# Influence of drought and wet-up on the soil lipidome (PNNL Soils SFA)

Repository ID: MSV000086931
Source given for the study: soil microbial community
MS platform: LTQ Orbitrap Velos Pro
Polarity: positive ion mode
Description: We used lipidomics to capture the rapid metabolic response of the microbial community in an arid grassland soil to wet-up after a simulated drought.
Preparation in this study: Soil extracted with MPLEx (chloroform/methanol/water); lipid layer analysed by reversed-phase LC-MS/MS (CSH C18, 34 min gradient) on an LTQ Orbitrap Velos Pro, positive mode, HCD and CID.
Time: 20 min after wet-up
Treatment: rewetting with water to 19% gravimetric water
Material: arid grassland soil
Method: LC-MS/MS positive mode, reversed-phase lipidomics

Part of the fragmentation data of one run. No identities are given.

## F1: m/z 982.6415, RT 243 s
(609.3958, 100)
(425.2643, 60)
(591.3854, 46)
(538.3478, 44)
(296.1964, 34)
(356.2429, 31)
(510.3581, 30)
(328.2471, 28)
(397.2430, 28)
(496.3113, 26)
(627.4059, 26)
(314.2069, 26)
(201.1230, 25)
(478.3005, 24)
(338.2319, 18)
(443.2743, 18)
(173.1281, 17)
(581.4012, 17)
(407.2551, 16)
(556.3593, 15)
(310.2158, 14)
(427.2911, 14)
(409.2799, 13)
(734.4689, 12)
(379.2321, 11)
(514.3235, 11)
(383.2287, 11)
(231.1701, 11)
(468.3161, 10)
(224.1645, 9)
(242.1746, 9)
(563.3901, 9)
(227.1755, 9)
(369.2484, 8)
(651.4329, 8)
(215.1384, 8)

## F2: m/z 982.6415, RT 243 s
(627.4567, 100)
(609.4576, 28)
(964.6698, 19)
(641.4578, 3)
(628.1507, 3)
(558.4482, 3)

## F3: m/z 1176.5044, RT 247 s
(1158.7200, 100)
(1140.6451, 16)
(1144.7899, 12)
(661.4791, 9)
(662.5641, 9)
(1133.1105, 8)
(1131.7906, 8)
(746.5076, 8)
(1157.9314, 7)
(696.4812, 6)
(1144.0984, 6)
(1148.6176, 6)
(665.4647, 6)
(1126.7598, 5)
(818.3817, 5)
(1154.4980, 5)
(935.5227, 5)
(695.3396, 5)
(1116.4828, 5)
(804.5581, 4)
(926.5125, 4)
(1161.9503, 4)
(1058.7772, 4)
(1109.0110, 4)
(1159.8684, 4)
(1107.6426, 4)
(429.2772, 4)
(896.4828, 4)
(497.4421, 4)
(1112.9528, 4)
(1118.5618, 4)
(686.4983, 4)
(654.6078, 4)
(950.2493, 4)
(945.4237, 3)
(970.6294, 3)

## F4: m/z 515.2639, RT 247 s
(497.3079, 100)
(335.1708, 37)
(479.2638, 34)
(351.1614, 27)
(333.1357, 15)
(153.0300, 9)
(317.1409, 7)
(496.5320, 7)
(299.1007, 6)
(171.0237, 5)
(147.0106, 5)
(163.0184, 4)
(315.1514, 4)

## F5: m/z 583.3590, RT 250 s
(484.3128, 100)
(555.3919, 75)
(565.3896, 70)
(539.4213, 24)
(538.4018, 21)
(385.2493, 19)
(397.3261, 15)
(564.4940, 13)
(515.3430, 8)
(512.3419, 8)
(547.4421, 8)
(566.3572, 7)
(583.3658, 7)
(286.1517, 6)
(439.3326, 4)
(456.3704, 4)
(466.3551, 4)
(497.3729, 4)
(484.9654, 4)
(298.1889, 4)
(523.3332, 4)
(537.3430, 3)

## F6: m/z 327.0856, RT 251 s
(309.1199, 100)
(308.1158, 17)
(299.1397, 15)
(313.0272, 14)
(226.9889, 11)
(284.9922, 11)
(267.1277, 10)
(310.2098, 9)
(291.2137, 8)
(251.0215, 8)
(281.0989, 8)
(295.0878, 7)
(283.1942, 7)
(269.1781, 5)
(209.1222, 5)
(243.0799, 4)
(271.0320, 4)
(207.0506, 4)
(298.3249, 4)
(257.1313, 4)
(253.1840, 4)
(255.1461, 4)
(201.0788, 4)

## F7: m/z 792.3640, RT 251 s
(775.4297, 100)
(517.2067, 70)
(774.7240, 54)
(431.1918, 47)
(327.0500, 29)
(345.1030, 26)
(240.9621, 26)
(603.3046, 25)
(499.0713, 25)
(413.0595, 24)
(689.3632, 14)
(585.3129, 13)
(671.2447, 11)
(154.9645, 10)
(259.0397, 9)
(757.3320, 7)
(584.5269, 7)
(773.9258, 6)
(756.3281, 6)
(326.1478, 5)
(732.2236, 4)
(430.3726, 3)
(764.5907, 3)

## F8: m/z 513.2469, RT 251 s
(495.3146, 100)
(349.1895, 30)
(335.2282, 24)
(477.3766, 17)
(147.0743, 6)
(331.2608, 5)
(153.0799, 5)
(171.0829, 4)
(313.1610, 4)
(299.1604, 4)
(445.3563, 3)
(459.4008, 3)
(453.4510, 3)

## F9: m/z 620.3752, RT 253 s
(507.2877, 100)
(592.4235, 88)
(521.3001, 76)
(535.2961, 27)
(602.3642, 24)
(408.1910, 22)
(549.3055, 20)
(575.2935, 18)
(544.3591, 14)
(295.0912, 11)
(394.2590, 10)
(390.2504, 7)
(309.1288, 7)
(422.2763, 6)
(479.2888, 6)
(436.1839, 5)
(168.0401, 4)
(425.3210, 4)
(493.3788, 4)
(462.3583, 4)
(517.3046, 4)
(483.3622, 3)
(281.1820, 3)
(267.0775, 3)
(384.3097, 3)

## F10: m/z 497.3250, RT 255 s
(479.3154, 100)
(497.3282, 86)
(461.3048, 64)
(135.1166, 57)
(395.2573, 45)
(239.0910, 41)
(133.1009, 28)
(411.2523, 28)
(243.1739, 25)
(147.0802, 23)
(423.2521, 22)
(343.1897, 22)
(405.2412, 22)
(429.2621, 22)
(339.1942, 19)
(377.2455, 19)
(355.1898, 19)
(289.1426, 19)
(327.1948, 17)
(345.2058, 17)
(145.0646, 16)
(107.0852, 15)
(361.2000, 15)
(93.0694, 15)
(99.0799, 14)
(393.2416, 14)
(383.2574, 14)
(419.2565, 12)
(121.1008, 12)
(357.2050, 12)
(443.2944, 12)
(307.1529, 12)
(369.2416, 10)
(451.3217, 10)
(325.1785, 9)
(245.1898, 9)

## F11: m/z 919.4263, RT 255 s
(901.5532, 100)
(883.5302, 21)
(900.8584, 17)
(859.3732, 12)
(887.3516, 10)
(884.5537, 9)
(833.6426, 8)
(857.6267, 7)
(806.6443, 7)
(850.3674, 6)
(843.4391, 6)
(902.5568, 5)
(572.3660, 5)
(851.4020, 5)
(874.7462, 5)
(865.6252, 4)
(599.3210, 4)
(910.5090, 4)
(861.5561, 4)
(757.5480, 4)
(799.5207, 3)
(875.7834, 3)
(891.7764, 3)
(890.7614, 3)
(811.8151, 3)

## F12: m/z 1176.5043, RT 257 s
(1158.8202, 100)
(1144.7233, 80)
(1048.0378, 44)
(1105.1045, 33)
(1108.6721, 33)
(1038.5151, 29)
(662.5066, 28)
(1158.1594, 28)
(1118.8898, 28)
(1094.7933, 23)
(909.6062, 20)
(1068.6837, 19)
(587.3963, 18)
(630.7104, 18)
(776.8623, 18)
(487.3607, 18)
(623.3275, 18)
(736.7756, 17)
(704.2219, 17)
(727.4014, 17)
(937.5532, 16)
(801.5092, 16)
(1077.6927, 16)
(1090.5138, 15)
(447.2289, 15)
(798.4148, 15)
(815.3674, 14)
(1066.6250, 14)
(934.6224, 14)
(660.5026, 14)
(1156.8531, 13)
(1032.8398, 13)
(830.6396, 13)
(993.5973, 13)
(1103.0310, 13)
(1122.9567, 12)

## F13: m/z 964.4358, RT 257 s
(155.0699, 100)
(241.1066, 10)
(259.1169, 5)
(173.0804, 4)

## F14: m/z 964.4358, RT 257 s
(517.2648, 100)
(431.2075, 99)
(603.2710, 85)
(327.1268, 81)
(240.9817, 76)
(689.3358, 75)
(345.1361, 66)
(585.1431, 56)
(413.1912, 52)
(946.8423, 48)
(499.2349, 48)
(947.5784, 42)
(671.3533, 33)
(757.3918, 25)
(775.3758, 22)
(498.5489, 22)
(259.1174, 19)
(861.5000, 14)
(843.3247, 10)
(945.8244, 9)
(670.5038, 9)
(929.4744, 8)
(928.5901, 8)
(756.6915, 7)
(583.7076, 6)
(411.6675, 4)

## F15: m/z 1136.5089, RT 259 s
(517.1724, 100)
(603.3141, 87)
(671.1169, 85)
(327.0496, 82)
(431.2342, 72)
(585.2438, 69)
(689.2532, 65)
(345.1421, 57)
(499.2713, 55)
(413.1243, 54)
(1118.5883, 53)
(775.2916, 39)
(240.9634, 38)
(757.3148, 30)
(861.3600, 25)
(584.5822, 24)
(326.2552, 22)
(1119.5875, 22)
(843.4374, 20)
(412.2502, 16)
(756.6534, 13)
(929.4985, 13)
(259.1324, 12)
(497.7988, 11)
(842.8260, 10)
(928.4836, 7)
(947.3252, 7)
(1100.7716, 7)
(1015.3812, 6)
(1033.4988, 5)
(669.6042, 5)
(429.8648, 4)
(411.2105, 4)
(496.7062, 4)
(517.8790, 4)
(239.7693, 3)

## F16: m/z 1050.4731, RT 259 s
(1032.6837, 100)
(517.2233, 88)
(326.9611, 68)
(603.3697, 65)
(431.2205, 60)
(585.1843, 53)
(345.0733, 53)
(499.1147, 49)
(240.9629, 49)
(1033.5566, 47)
(413.0221, 46)
(689.3581, 44)
(671.2686, 36)
(757.2949, 32)
(775.3780, 29)
(259.1338, 16)
(670.2608, 15)
(1014.6548, 11)
(688.7459, 11)
(842.8938, 11)
(498.0826, 10)
(756.3893, 9)
(1018.6879, 9)
(1015.4691, 9)
(947.4628, 8)
(861.4367, 7)
(411.9866, 7)
(536.3972, 7)
(1022.7667, 5)
(928.8550, 5)
(583.1885, 5)
(843.6006, 5)
(1006.7067, 5)
(982.9032, 4)
(1000.6041, 4)
(933.4098, 4)

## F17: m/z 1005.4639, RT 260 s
(987.6891, 100)
(986.6828, 29)
(969.7868, 21)
(973.7633, 18)
(947.6725, 11)
(961.6876, 9)
(945.5305, 9)
(988.7418, 8)
(960.7919, 8)
(571.3450, 6)
(968.8681, 5)
(970.6625, 5)
(793.6974, 5)
(929.6912, 5)
(972.6460, 5)
(936.6684, 4)
(951.7559, 4)
(996.4429, 4)
(917.5372, 4)
(892.6467, 4)
(935.8203, 4)
(977.8625, 4)
(943.7886, 4)
(937.5714, 4)
(918.6841, 4)
(859.6942, 4)
(901.7516, 3)
(946.7326, 3)
(589.4970, 3)
(811.4819, 3)
(949.1611, 3)
(839.6468, 3)
(997.2992, 3)
(741.4683, 3)
(779.7018, 3)

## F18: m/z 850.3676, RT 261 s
(832.5145, 100)
(814.5598, 30)
(833.5574, 28)
(571.3344, 20)
(815.4487, 15)
(818.6762, 8)
(806.6305, 7)
(599.5920, 7)
(737.4991, 7)
(627.4875, 7)
(489.2831, 6)
(792.6108, 6)
(790.5265, 5)
(327.1725, 5)
(471.2324, 5)
(805.5825, 5)
(822.5276, 5)
(804.5550, 5)
(797.5073, 4)
(453.3868, 4)
(782.5441, 4)
(718.5519, 4)
(735.6308, 4)
(761.5491, 3)
(778.7457, 3)
(781.4135, 3)
(746.5731, 3)

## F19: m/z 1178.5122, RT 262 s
(1160.8099, 100)
(599.4530, 50)
(1015.5405, 17)
(1109.6063, 16)
(1142.3306, 15)
(1134.8346, 11)
(1092.6223, 11)
(966.3051, 10)
(1076.7185, 9)
(748.5242, 8)
(1150.4249, 7)
(477.2067, 7)
(870.5543, 7)
(1079.7192, 6)
(1161.5896, 6)
(735.5838, 6)
(857.6879, 6)
(999.4459, 6)
(905.8039, 6)
(1131.8027, 5)
(664.3890, 5)
(1115.8177, 5)
(1102.6355, 5)
(1035.1270, 5)
(864.6116, 5)
(1146.8087, 5)
(361.2536, 5)
(449.2544, 5)
(1142.9493, 5)
(956.0485, 5)
(1169.3033, 5)
(755.3824, 5)
(436.1906, 5)
(803.6089, 5)
(1116.7869, 5)
(1062.4380, 5)

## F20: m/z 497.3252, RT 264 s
(479.3150, 100)
(497.3304, 74)
(461.3047, 72)
(135.1165, 64)
(395.2571, 57)
(239.0911, 40)
(147.0802, 35)
(411.2520, 27)
(145.0646, 25)
(243.1736, 25)
(133.1009, 25)
(423.2523, 22)
(429.2628, 22)
(343.1896, 21)
(289.1427, 21)
(405.2416, 19)
(377.2466, 18)
(345.2057, 18)
(339.1950, 18)
(327.1951, 17)
(355.1899, 16)
(393.2400, 15)
(361.1991, 15)
(107.0852, 15)
(121.1009, 14)
(307.1524, 14)
(383.2575, 13)
(413.2679, 12)
(325.1801, 12)
(443.2929, 12)
(93.0693, 12)
(109.1010, 11)
(357.2045, 11)
(249.0899, 11)
(99.0800, 10)
(163.0751, 10)

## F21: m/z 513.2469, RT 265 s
(495.2277, 100)
(349.0878, 36)
(335.1527, 32)
(477.2820, 11)
(331.1068, 9)
(153.0204, 7)
(147.0128, 7)
(171.0301, 6)
(313.1016, 6)
(445.3113, 4)
(317.1437, 3)
(299.1230, 3)

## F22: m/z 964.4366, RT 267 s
(517.2471, 100)
(431.1279, 95)
(327.1605, 78)
(603.3222, 78)
(240.9601, 75)
(689.3620, 72)
(947.4946, 68)
(499.1868, 67)
(412.9741, 62)
(585.1402, 60)
(345.0518, 55)
(671.1975, 47)
(946.6397, 42)
(775.3549, 30)
(757.3629, 27)
(861.4076, 19)
(259.0607, 18)
(688.5408, 14)
(945.6774, 11)
(843.5491, 11)
(584.0679, 11)
(928.6631, 10)
(602.6605, 10)
(498.1630, 9)
(411.7095, 7)
(929.5166, 7)
(325.7375, 7)
(842.7203, 5)
(932.6642, 4)
(670.0004, 4)
(862.5062, 4)
(920.6768, 4)
(931.0526, 4)
(895.9562, 4)
(756.5103, 4)
(601.7093, 3)

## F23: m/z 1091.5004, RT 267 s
(1073.6577, 100)
(1059.7036, 16)
(1055.6108, 14)
(797.4563, 11)
(1022.4845, 10)
(1033.8419, 9)
(585.3652, 8)
(478.2200, 7)
(989.5928, 7)
(996.6006, 6)
(1023.6509, 6)
(639.0857, 5)
(777.2883, 5)
(708.5430, 5)
(689.7551, 5)
(1047.8621, 5)
(1037.6259, 4)
(377.2574, 4)
(649.5681, 4)
(942.6577, 4)
(740.5499, 4)
(947.5623, 4)
(921.4674, 4)
(737.5763, 4)
(813.7925, 4)
(594.6664, 4)
(501.3074, 4)
(1021.6195, 4)
(801.5667, 4)
(1005.9042, 4)
(1074.8752, 4)
(700.6474, 3)
(977.6690, 3)
(643.5168, 3)
(473.1653, 3)
(1031.4062, 3)

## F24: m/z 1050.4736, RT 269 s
(517.3151, 100)
(326.9986, 81)
(240.9912, 81)
(671.3006, 79)
(412.9427, 74)
(603.3184, 73)
(431.1784, 73)
(345.1586, 61)
(775.4410, 59)
(689.3834, 58)
(585.1819, 56)
(499.3507, 55)
(757.2164, 49)
(1033.6218, 41)
(498.7107, 26)
(1032.8909, 26)
(843.4464, 16)
(258.9566, 16)
(670.1115, 12)
(929.2513, 12)
(947.4249, 11)
(861.5346, 9)
(755.6401, 7)
(859.8561, 6)
(583.6669, 6)
(411.0579, 6)
(604.0889, 4)
(1015.5140, 4)
(430.3009, 4)
(840.6929, 3)
(602.3857, 3)

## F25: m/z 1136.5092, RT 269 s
(326.9879, 100)
(517.1790, 87)
(585.2220, 84)
(413.0362, 84)
(603.2474, 83)
(431.1510, 68)
(499.2124, 68)
(345.0928, 58)
(671.2839, 57)
(240.9419, 52)
(757.3337, 51)
(689.3846, 50)
(843.1899, 39)
(775.2800, 38)
(498.5657, 27)
(584.2527, 26)
(861.4439, 24)
(1119.6869, 24)
(670.6187, 20)
(756.3967, 17)
(1119.0244, 14)
(688.7247, 13)
(929.3924, 12)
(259.0367, 11)
(947.4972, 7)
(1101.0111, 6)
(430.2480, 6)
(1033.5166, 6)
(669.7339, 6)
(1101.7228, 5)
(601.9269, 4)
(497.0981, 4)

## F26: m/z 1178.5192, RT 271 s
(1160.8533, 100)
(599.6259, 31)
(499.3574, 14)
(1134.9685, 12)
(1136.1230, 11)
(1142.9550, 9)
(1159.8241, 8)
(1058.6964, 8)
(1097.4497, 7)
(930.4634, 7)
(1010.5136, 7)
(1002.5109, 7)
(663.4974, 7)
(1106.8872, 6)
(1079.4048, 6)
(884.5975, 6)
(664.6859, 6)
(1016.0288, 6)
(737.8558, 6)
(844.6815, 5)
(777.7421, 5)
(1114.7233, 5)
(1161.7433, 5)
(924.6120, 5)
(748.5339, 5)
(1009.7749, 5)
(1082.8850, 5)
(1048.1390, 4)
(673.1012, 4)
(643.3819, 4)
(810.9601, 4)
(592.2325, 4)
(876.0081, 4)
(665.3426, 4)
(762.4920, 4)
(1046.8575, 4)

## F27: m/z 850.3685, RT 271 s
(832.5503, 100)
(814.5434, 32)
(571.2343, 19)
(833.4166, 17)
(831.8796, 13)
(815.3950, 10)
(806.4103, 9)
(327.1849, 8)
(489.2670, 8)
(822.5673, 7)
(790.4882, 6)
(227.1593, 6)
(570.2469, 6)
(209.0888, 6)
(792.7188, 6)
(599.4470, 6)
(600.3875, 5)
(782.5567, 5)
(778.5612, 5)
(718.4069, 4)
(737.4940, 4)
(720.3963, 4)
(553.3502, 4)
(627.4966, 4)
(818.6963, 4)
(797.4927, 4)
(697.2386, 4)
(435.2430, 3)
(653.3693, 3)
(774.7544, 3)
(758.0743, 3)

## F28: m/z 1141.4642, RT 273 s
(1141.4645, 100)
(625.2459, 17)
(711.2829, 17)
(797.3188, 15)
(539.2092, 15)
(453.1722, 12)
(883.3562, 12)
(1055.4288, 11)
(969.3920, 10)
(367.1357, 8)
(281.0992, 5)
(195.0625, 1)

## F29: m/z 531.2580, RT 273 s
(147.0802, 100)
(179.0701, 56)
(123.0803, 14)
(153.0908, 13)
(133.0283, 11)
(247.1450, 8)
(248.1471, 8)
(333.1997, 7)
(495.3123, 7)
(185.1287, 6)
(459.2890, 6)
(477.2999, 6)
(394.0908, 5)
(347.2141, 5)
(284.1960, 4)
(133.1006, 4)
(471.2023, 4)
(332.1971, 4)
(135.1173, 4)
(111.0803, 4)
(120.0802, 4)
(275.1275, 4)
(199.1443, 3)
(219.1485, 3)
(299.1638, 3)
(171.1004, 3)

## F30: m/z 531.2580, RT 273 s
(513.3454, 100)
(495.3911, 22)
(512.5511, 16)
(503.3778, 11)
(367.2028, 10)
(335.2044, 9)
(477.2778, 8)
(432.3072, 8)
(463.3613, 7)
(431.2702, 7)
(502.3638, 5)
(445.2593, 5)
(459.2569, 4)
(514.3201, 4)
(471.2971, 4)
(485.4513, 4)
(475.3607, 3)
(486.4246, 3)
(447.3726, 3)
(429.2421, 3)

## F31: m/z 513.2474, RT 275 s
(495.2582, 100)
(335.1367, 42)
(349.1278, 39)
(153.0141, 8)
(477.3059, 8)
(147.0233, 8)
(171.0867, 6)
(331.1031, 5)
(317.1716, 5)
(299.1033, 5)
(313.1150, 4)

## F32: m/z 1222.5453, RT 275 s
(499.1651, 100)
(327.0558, 95)
(431.2584, 69)
(603.2913, 66)
(517.2566, 66)
(671.4394, 60)
(413.2648, 59)
(757.1299, 55)
(585.3180, 54)
(689.4206, 51)
(345.1247, 33)
(843.3619, 33)
(412.4452, 30)
(241.1632, 27)
(670.7573, 25)
(775.4618, 24)
(1204.8054, 24)
(584.6075, 22)
(861.4526, 16)
(947.5146, 13)
(497.8761, 12)
(929.3306, 12)
(1205.7474, 10)
(1186.8870, 9)
(842.3468, 9)
(1178.8470, 8)
(669.7830, 7)
(841.7442, 7)
(1190.9769, 6)
(709.5119, 5)
(1203.8451, 5)
(688.1623, 5)
(1015.3931, 5)
(583.0888, 4)
(1119.6947, 4)
(927.2720, 4)

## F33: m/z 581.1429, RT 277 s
(563.3812, 100)
(562.3995, 30)
(505.9842, 27)
(545.4001, 26)
(513.3195, 25)
(549.3672, 11)
(521.3328, 8)
(495.3716, 8)
(564.3425, 8)
(479.3818, 8)
(537.4879, 6)
(523.3395, 6)
(497.2945, 5)
(512.3951, 5)
(527.3746, 5)
(493.3492, 5)
(553.4308, 5)
(544.3507, 5)
(499.3842, 4)
(457.2739, 4)
(511.3177, 4)
(461.3115, 4)
(535.4174, 4)
(525.3236, 4)
(468.3760, 4)
(536.4091, 4)
(546.3365, 4)
(509.3477, 4)
(552.3598, 3)
(507.0998, 3)
(445.3169, 3)
(453.2549, 3)
(519.4960, 3)

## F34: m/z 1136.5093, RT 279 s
(327.0416, 100)
(603.3478, 93)
(585.1417, 88)
(671.2135, 84)
(499.1060, 81)
(517.2280, 79)
(413.0894, 72)
(431.1625, 72)
(240.9962, 58)
(345.1844, 48)
(689.3323, 46)
(757.3802, 37)
(775.4454, 36)
(1119.5365, 27)
(843.4150, 27)
(756.7520, 19)
(861.4962, 16)
(670.0912, 13)
(929.5048, 12)
(259.0704, 11)
(497.4370, 11)
(842.4310, 9)
(412.1632, 9)
(755.9865, 8)
(1118.6992, 7)
(860.6602, 6)
(1015.4031, 5)
(240.1395, 5)
(583.5715, 5)
(582.5938, 5)
(947.6555, 4)
(1033.6694, 4)
(429.3072, 4)
(496.0329, 3)
(1101.4894, 3)
(672.0284, 3)

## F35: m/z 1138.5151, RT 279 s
(155.0699, 100)
(156.0734, 26)
(241.1068, 10)
(157.0739, 5)
(242.1098, 4)
(173.0804, 4)
(259.1172, 3)

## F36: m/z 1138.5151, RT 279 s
(326.9636, 100)
(413.0651, 86)
(499.1503, 85)
(240.9352, 74)
(518.2835, 71)
(604.3075, 70)
(605.2828, 69)
(673.3539, 69)
(414.1669, 67)
(345.1289, 67)
(672.3383, 66)
(586.3818, 66)
(432.2748, 65)
(431.2450, 63)
(500.2399, 62)
(328.1031, 59)
(587.2742, 57)
(758.6498, 57)
(501.1691, 54)
(1121.6638, 54)
(690.3491, 51)
(519.2877, 50)
(585.3973, 47)
(603.3088, 47)
(691.4274, 45)
(689.4429, 43)
(517.4026, 42)
(757.5694, 42)
(759.5005, 38)
(863.2020, 36)
(671.2775, 35)
(415.1697, 35)
(777.4920, 33)
(329.1934, 30)
(1120.9479, 30)
(845.5673, 29)

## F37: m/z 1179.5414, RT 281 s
(1161.7925, 100)
(1160.9666, 44)
(1135.8936, 26)
(1137.0233, 25)
(1162.7749, 21)
(1110.5643, 16)
(1147.4823, 12)
(1152.1024, 12)
(1144.8540, 11)
(1143.8335, 9)
(1037.5726, 9)
(1119.5948, 9)
(1111.7869, 8)
(1143.1328, 8)
(1106.8516, 8)
(1125.7600, 7)
(1133.9092, 7)
(1007.4142, 6)
(1121.7571, 6)
(1003.9350, 6)
(935.7472, 6)
(581.5161, 6)
(1108.1377, 6)
(1047.7145, 5)
(768.5402, 5)
(1039.6053, 5)
(953.7553, 5)
(590.4172, 5)
(1163.6077, 5)
(1104.1704, 5)
(865.6349, 5)
(1009.9439, 4)
(995.9290, 4)
(787.5135, 4)
(629.4714, 4)
(1117.9612, 4)

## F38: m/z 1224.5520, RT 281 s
(155.0699, 100)
(156.0733, 23)
(709.3591, 11)
(710.3613, 10)
(241.1065, 8)
(242.1092, 5)
(259.1172, 3)

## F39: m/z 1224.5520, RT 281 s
(327.0737, 100)
(413.0878, 98)
(499.1055, 86)
(500.1603, 81)
(672.2931, 74)
(586.2501, 73)
(517.2405, 72)
(585.2229, 70)
(328.1173, 67)
(673.3395, 67)
(431.2299, 63)
(414.1848, 59)
(604.2791, 56)
(758.4733, 56)
(690.3879, 54)
(518.2518, 47)
(709.4257, 44)
(671.3790, 43)
(432.2281, 43)
(603.3047, 42)
(691.3852, 40)
(345.1703, 40)
(241.0099, 39)
(519.2754, 39)
(605.3954, 39)
(759.4063, 38)
(689.4238, 35)
(845.4862, 35)
(501.2877, 33)
(777.4689, 31)
(346.1401, 31)
(433.2955, 30)
(1206.9189, 30)
(776.5097, 30)
(587.1912, 28)
(844.5634, 26)

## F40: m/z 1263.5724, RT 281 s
(1245.6804, 100)
(1231.8748, 22)
(1232.7024, 15)
(1124.9167, 12)
(1189.7262, 11)
(1219.6903, 11)
(865.6101, 11)
(517.3634, 11)
(748.4779, 10)
(1187.9778, 10)
(1194.9930, 10)
(1230.9845, 9)
(1138.9138, 8)
(1203.8463, 8)
(806.5483, 7)
(999.1603, 7)
(923.5769, 7)
(1206.0825, 6)
(641.2385, 6)
(797.2903, 6)
(722.4949, 5)
(1254.3710, 5)
(750.6165, 5)
(1119.7833, 5)
(1166.3859, 5)
(928.5208, 5)
(1045.0181, 5)
(801.8936, 5)
(650.4965, 5)
(1002.7610, 5)
(839.6804, 5)
(730.7663, 5)
(671.2281, 4)
(1161.9115, 4)
(1011.7717, 4)
(1247.1233, 4)
